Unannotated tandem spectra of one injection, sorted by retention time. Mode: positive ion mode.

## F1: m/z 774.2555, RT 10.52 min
#mass/charge, norm. int.
772.617, 20.1
429.079, 19.6
373.074, 37.8
371.106, 33.4
359.028, 47.1
356.067, 42.8
355.066, 100.0
342.020, 19.0
300.064, 25.0
299.061, 43.8
285.009, 28.1
281.047, 27.9
239.092, 18.5
223.063, 18.7

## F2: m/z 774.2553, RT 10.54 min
#mass/charge, norm. int.
576.383, 12.9
399.993, 12.9
359.030, 23.2
357.056, 22.2
356.075, 24.0
355.071, 100.0
300.060, 20.4
299.061, 59.5
297.077, 19.0
285.010, 30.9
281.051, 23.2
225.055, 17.7
225.035, 12.9
195.006, 23.9

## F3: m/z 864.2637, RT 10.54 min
#mass/charge, norm. int.
429.089, 51.0
371.100, 39.8
359.026, 77.5
357.065, 42.3
356.070, 29.3
355.073, 100.0
341.023, 15.1
299.061, 72.6
285.010, 14.6
281.053, 21.4
238.080, 13.5
237.081, 50.7
225.042, 13.3
223.064, 29.8

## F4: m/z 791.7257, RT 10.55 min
#mass/charge, norm. int.
791.727, 100.0
627.208, 14.3
547.884, 15.6
523.296, 14.3
455.285, 14.5
450.444, 16.5
351.187, 13.1
347.130, 17.7
319.198, 15.0
307.191, 15.6
295.121, 14.3
281.052, 17.4
237.006, 16.5
213.164, 15.9

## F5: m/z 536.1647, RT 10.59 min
#mass/charge, norm. int.
533.493, 18.8
417.033, 14.4
415.028, 36.8
364.034, 13.4
357.064, 16.2
344.973, 33.3
326.979, 17.1
325.002, 15.3
300.062, 60.0
299.060, 100.0
283.280, 12.5
282.289, 41.4
281.054, 49.2
213.158, 13.8

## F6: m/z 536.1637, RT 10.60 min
#mass/charge, norm. int.
415.031, 11.4
359.027, 19.0
346.977, 6.9
344.980, 18.8
337.106, 6.8
326.963, 13.7
302.069, 8.0
301.062, 7.8
300.061, 21.3
299.243, 8.1
299.061, 100.0
282.279, 28.2
281.050, 56.8
225.045, 11.7

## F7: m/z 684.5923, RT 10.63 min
#mass/charge, norm. int.
682.632, 18.4
681.553, 14.9
665.598, 13.1
607.392, 12.1
552.338, 13.7
496.266, 17.9
417.083, 13.1
409.378, 24.0
404.027, 17.1
377.317, 100.0
275.160, 15.9
251.180, 13.1
218.198, 12.9
177.132, 13.7

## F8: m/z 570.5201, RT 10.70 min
#mass/charge, norm. int.
570.517, 100.0
568.542, 13.8
568.477, 15.4
554.523, 17.4
529.296, 10.9
528.386, 7.7
525.308, 8.4
464.224, 14.3
370.354, 9.9
313.326, 14.5
302.196, 21.7
295.166, 11.3
284.295, 16.1
271.133, 15.6

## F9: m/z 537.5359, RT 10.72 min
#mass/charge, norm. int.
535.488, 11.8
369.013, 11.6
365.175, 17.2
342.018, 9.4
299.066, 17.4
283.283, 43.5
282.282, 100.0
282.052, 9.2
281.296, 12.0
256.268, 14.3
241.192, 9.2
223.063, 9.6
208.200, 20.1
203.184, 16.5

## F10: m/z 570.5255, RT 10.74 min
#mass/charge, norm. int.
570.522, 100.0
568.549, 3.2
568.482, 6.3
552.517, 4.0
538.371, 8.1
523.976, 7.4
412.233, 7.3
405.016, 6.0
300.072, 11.2
264.945, 5.1
130.908, 5.1

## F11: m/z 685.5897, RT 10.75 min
#mass/charge, norm. int.
682.618, 15.8
569.324, 15.4
502.336, 18.1
487.345, 14.9
463.050, 14.9
410.384, 16.4
379.328, 15.8
378.338, 15.4
377.320, 100.0
364.367, 15.6
289.161, 16.0
231.216, 19.4
230.202, 15.4
167.999, 16.4

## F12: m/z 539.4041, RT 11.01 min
#mass/charge, norm. int.
463.393, 9.6
371.270, 9.4
371.217, 9.7
360.256, 9.9
357.199, 16.4
308.950, 10.2
299.307, 23.5
283.284, 23.2
283.150, 11.7
282.277, 100.0
281.266, 9.4
255.248, 11.8
209.069, 12.5
175.019, 26.4

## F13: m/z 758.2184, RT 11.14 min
#mass/charge, norm. int.
429.085, 15.4
416.037, 14.5
415.036, 40.5
360.028, 13.3
359.028, 43.1
356.068, 13.4
355.067, 27.2
341.019, 25.8
301.059, 20.6
300.060, 16.4
299.061, 100.0
281.050, 21.9
239.092, 34.6
225.042, 18.7

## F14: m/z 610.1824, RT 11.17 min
#mass/charge, norm. int.
418.999, 23.5
415.031, 10.8
400.980, 11.6
373.079, 12.3
357.068, 15.0
356.073, 24.4
355.069, 100.0
303.022, 17.4
299.060, 43.7
287.009, 10.9
285.008, 45.6
281.049, 13.0
266.999, 22.3
239.098, 38.9

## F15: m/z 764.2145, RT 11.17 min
#mass/charge, norm. int.
431.087, 44.5
417.029, 52.7
416.036, 52.3
415.032, 41.0
361.029, 80.1
360.027, 80.0
359.026, 59.2
357.071, 53.3
343.014, 52.0
301.060, 100.0
300.062, 74.5
299.061, 82.6
239.095, 49.3
225.042, 53.8

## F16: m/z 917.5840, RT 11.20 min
#mass/charge, norm. int.
917.581, 71.7
915.780, 23.3
887.532, 19.7
886.557, 19.3
859.572, 33.3
858.548, 46.0
789.993, 18.3
640.285, 26.3
639.280, 100.0
579.252, 34.0
564.226, 22.3
419.913, 27.0
357.070, 24.7
293.080, 23.7

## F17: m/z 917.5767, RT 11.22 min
#mass/charge, norm. int.
917.583, 100.0
856.215, 21.9
843.566, 28.1
799.535, 27.5
707.038, 21.0
640.288, 49.7
639.281, 79.0
609.247, 32.8
591.276, 21.0
580.262, 37.3
579.263, 67.8
465.233, 24.3
363.037, 26.6
279.108, 34.0

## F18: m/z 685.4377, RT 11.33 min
#mass/charge, norm. int.
685.428, 100.0
682.664, 5.7
668.023, 8.5
666.619, 6.0
573.536, 7.2
564.469, 5.4
552.337, 5.4
497.264, 8.2
483.792, 10.0
465.020, 5.9
459.255, 5.8
360.138, 7.2
257.170, 7.7
196.099, 8.0

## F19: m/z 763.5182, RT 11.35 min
#mass/charge, norm. int.
432.086, 23.0
418.030, 38.0
417.042, 37.4
416.027, 21.8
361.028, 51.3
360.025, 26.5
357.080, 23.4
347.965, 21.3
343.022, 19.5
341.015, 20.3
299.061, 100.0
283.055, 32.9
227.037, 27.9
222.155, 18.5

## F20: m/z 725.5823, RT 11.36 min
#mass/charge, norm. int.
725.589, 35.5
704.340, 7.2
687.438, 17.4
686.435, 47.4
685.433, 100.0
663.464, 7.8
608.398, 13.7
607.391, 30.2
552.320, 20.8
551.327, 29.3
495.270, 20.3
438.346, 7.3
421.339, 8.5
317.204, 15.7

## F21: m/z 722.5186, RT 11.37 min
#mass/charge, norm. int.
720.648, 10.0
719.611, 13.6
685.433, 100.0
663.452, 21.9
609.387, 12.1
608.392, 28.1
607.387, 66.3
552.330, 12.2
551.329, 68.2
550.494, 11.4
496.269, 12.9
495.265, 38.9
317.203, 17.9
189.163, 9.7

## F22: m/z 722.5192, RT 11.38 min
#mass/charge, norm. int.
685.435, 63.3
663.484, 26.0
663.453, 34.8
608.393, 22.3
607.388, 72.5
600.491, 18.2
563.513, 21.1
552.341, 19.3
551.328, 100.0
497.277, 18.6
496.258, 24.0
495.267, 54.3
428.092, 19.7
317.204, 58.2

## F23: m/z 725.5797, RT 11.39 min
#mass/charge, norm. int.
725.583, 100.0
686.441, 41.8
685.432, 82.5
663.460, 17.8
609.386, 12.1
608.390, 30.1
607.394, 27.7
553.327, 11.4
552.333, 20.9
551.327, 52.4
496.267, 13.2
495.270, 22.7
317.211, 82.9
301.222, 11.4

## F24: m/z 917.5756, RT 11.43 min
#mass/charge, norm. int.
917.565, 53.9
887.551, 12.5
886.554, 71.0
885.551, 91.1
858.552, 18.9
843.543, 15.5
799.546, 24.6
640.287, 36.5
639.281, 100.0
607.238, 17.1
579.257, 64.3
553.266, 14.4
357.068, 12.6
277.189, 13.2

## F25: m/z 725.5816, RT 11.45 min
#mass/charge, norm. int.
725.583, 100.0
686.438, 9.9
685.437, 36.8
668.042, 12.6
551.346, 9.5
551.316, 10.8
542.304, 11.2
495.270, 16.3
367.326, 9.4
319.214, 15.9
318.205, 19.3
317.272, 9.9
317.205, 65.3
275.201, 9.9

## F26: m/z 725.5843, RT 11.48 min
#mass/charge, norm. int.
725.586, 100.0
722.463, 10.3
685.445, 9.5
625.504, 9.1
612.413, 8.6
496.259, 10.4
351.242, 8.2
341.200, 7.9
333.205, 8.4
319.238, 8.1
317.209, 49.4
279.072, 7.2
231.151, 10.5
209.078, 10.9

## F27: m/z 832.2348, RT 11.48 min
#mass/charge, norm. int.
577.119, 16.7
503.108, 20.5
490.044, 17.3
415.043, 22.6
377.032, 16.4
359.035, 30.1
357.067, 33.4
356.069, 57.1
355.068, 100.0
301.056, 26.5
299.072, 28.8
281.051, 20.9
239.092, 36.0
221.087, 20.8

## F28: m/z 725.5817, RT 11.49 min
#mass/charge, norm. int.
725.580, 100.0
685.422, 20.4
683.514, 7.2
672.618, 5.7
580.405, 5.6
495.260, 5.8
404.342, 5.9
397.386, 7.2
318.205, 16.4
317.205, 30.3
235.174, 8.7
223.202, 6.6
220.017, 6.4
215.165, 6.0

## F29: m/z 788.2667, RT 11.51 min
#mass/charge, norm. int.
786.495, 13.4
771.688, 10.2
683.507, 13.7
601.600, 10.7
445.086, 9.9
385.111, 12.7
355.066, 11.6
305.071, 10.0
285.013, 11.6
259.244, 11.5
239.089, 9.9
238.085, 27.0
237.081, 100.0
204.060, 11.9

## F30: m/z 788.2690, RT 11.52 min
#mass/charge, norm. int.
786.680, 14.1
730.015, 10.0
689.537, 17.4
662.013, 10.7
491.361, 10.5
444.189, 11.3
375.086, 10.3
249.158, 11.0
239.093, 18.1
238.080, 64.2
237.113, 15.9
237.078, 100.0
225.058, 11.7
208.068, 12.2

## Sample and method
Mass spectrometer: maXis
Method: C18 reversed phase, ESI, maXis Q-TOF
Run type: standard
Study: NSF T septentrionalis Fungus Gardens Extracts 01
MassIVE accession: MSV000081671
